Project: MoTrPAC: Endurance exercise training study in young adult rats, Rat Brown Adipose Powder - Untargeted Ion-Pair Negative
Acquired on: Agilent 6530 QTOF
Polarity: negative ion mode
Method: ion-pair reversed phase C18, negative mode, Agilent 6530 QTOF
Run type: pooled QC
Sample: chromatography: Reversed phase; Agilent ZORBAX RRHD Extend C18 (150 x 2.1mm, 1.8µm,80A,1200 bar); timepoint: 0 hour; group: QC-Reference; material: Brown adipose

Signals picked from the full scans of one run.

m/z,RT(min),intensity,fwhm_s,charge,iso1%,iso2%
903.149,1.26,4.7e3,4,-,-,-
964.137,1.26,4.1e3,3,-,-,-
778.135,1.26,3.6e3,4,-,-,-
971.210,1.26,3.5e3,4,-,-,-
771.063,1.26,3.4e3,4,-,-,-
846.194,1.26,2.9e3,4,-,-,-
1125.124,1.26,2.9e3,5,-,-,-
365.114,1.26,2.6e3,6,-,-,-
411.985,1.26,2.3e3,7,-,-,-
1134.197,1.26,2.3e3,5,-,-,-
374.037,1.28,6.7e3,4,1,23,-
521.034,1.28,5.9e3,6,-,-,-
616.129,1.28,5.7e3,4,1,25,22
119.036,1.28,5.1e3,8,-,-,-
113.026,1.28,4.7e3,6,-,-,-
873.230,1.28,2.8e3,4,-,-,-
128.036,1.28,2.5e3,7,-,-,-
364.096,1.28,2.5e3,7,-,-,-
537.003,1.28,2.3e3,4,-,-,-
762.209,1.30,7.4e3,4,-,-,-
131.083,1.30,5.8e3,5,-,-,-
887.221,1.30,4.7e3,4,-,-,-
432.130,1.30,4.4e3,5,-,-,-
101.026,1.30,4.0e3,6,-,-,-
108.014,1.30,3.9e3,6,-,-,-
132.924,1.30,3.7e3,7,-,-,-
380.093,1.30,3.4e3,4,-,-,-
242.961,1.30,2.9e3,5,-,-,-
71.015,1.30,2.8e3,7,-,-,-
276.987,1.30,2.6e3,5,-,-,-
81.955,1.30,2.3e3,7,-,-,-
661.105,1.30,1.9e3,4,-,-,-
636.176,1.31,7.4e3,4,-,-,-
466.126,1.31,5.4e3,7,-,-,-
511.162,1.31,4.0e3,4,-,-,-
122.066,1.31,3.5e3,6,-,-,-
1045.008,1.31,3.3e3,4,-,-,-
288.075,1.31,2.9e3,4,-,-,-
307.116,1.31,2.7e3,7,-,-,-
527.088,1.31,2.6e3,4,-,-,-
397.117,1.31,2.5e3,5,-,-,-
354.153,1.31,2.2e3,6,-,-,-
143.036,1.31,2.1e3,6,-,-,-
452.138,1.33,4.9e3,4,-,-,-
277.060,1.33,4.4e3,4,-,-,-
373.127,1.33,2.9e3,4,-,-,-
628.177,1.33,2.8e3,5,-,-,-
507.150,1.33,2.6e3,4,-,-,-
327.127,1.33,2.5e3,5,-,-,-
161.046,1.33,2.5e3,13,-,-,-
114.057,1.35,7.0e3,5,-,-,-
294.120,1.35,6.1e3,4,-,-,-
459.154,1.35,3.6e3,4,-,-,-
283.113,1.35,2.6e3,5,-,-,-
485.168,1.35,1.9e3,6,-,-,-
341.109,1.38,5.4e3,5,-,-,-
228.082,1.38,2.9e3,4,-,-,-
214.182,1.41,6.8e3,7,-,-,-
168.043,1.41,5.9e3,6,-,-,-
486.078,1.41,3.7e3,7,-,-,-
280.141,1.41,3.6e3,4,-,-,-
301.153,1.41,2.6e3,10,-,-,-
605.116,1.41,2.5e3,6,-,-,-
506.145,1.41,2.3e3,7,-,-,-
103.041,1.41,2.2e3,9,-,-,-
304.156,1.41,2.1e3,5,-,-,-
142.999,1.41,2.0e3,12,-,-,-
425.147,1.41,2.0e3,5,-,-,-
297.051,1.41,1.9e3,10,-,-,-
296.135,1.43,7.4e3,8,-,-,-
418.138,1.43,6.5e3,7,1,32,-
299.138,1.43,6.2e3,5,-,-,-
173.010,1.43,5.8e3,7,-,-,-
284.090,1.43,3.9e3,6,-,-,-
464.097,1.43,3.8e3,7,-,-,-
112.988,1.43,3.7e3,7,-,-,-
412.117,1.43,3.4e3,6,-,-,-
99.009,1.43,3.3e3,8,-,-,-
627.096,1.43,3.2e3,5,-,-,-
359.158,1.43,3.1e3,5,-,-,-
431.094,1.43,3.1e3,8,-,-,-
336.136,1.43,3.1e3,8,-,-,-
320.076,1.43,3.0e3,18,-,-,-
313.011,1.43,2.5e3,10,-,-,-
436.059,1.43,2.4e3,10,-,-,-
406.148,1.43,2.4e3,4,-,-,-
129.020,1.43,2.2e3,11,-,-,-
354.107,1.43,2.2e3,9,-,-,-
111.009,1.43,2.1e3,6,-,-,-
457.085,1.43,1.9e3,9,-,-,-
360.076,1.43,1.9e3,9,-,-,-
331.119,1.45,5.7e3,7,-,-,-
260.150,1.45,5.6e3,7,-,-,-
355.060,1.45,4.9e3,9,-,-,-
132.924,1.45,3.9e3,9,-,-,-
442.076,1.45,3.4e3,8,-,-,-
349.091,1.45,3.2e3,6,-,-,-
494.122,1.45,2.6e3,8,-,-,-
314.027,1.45,2.6e3,10,-,-,-
434.101,1.45,2.4e3,4,-,-,-
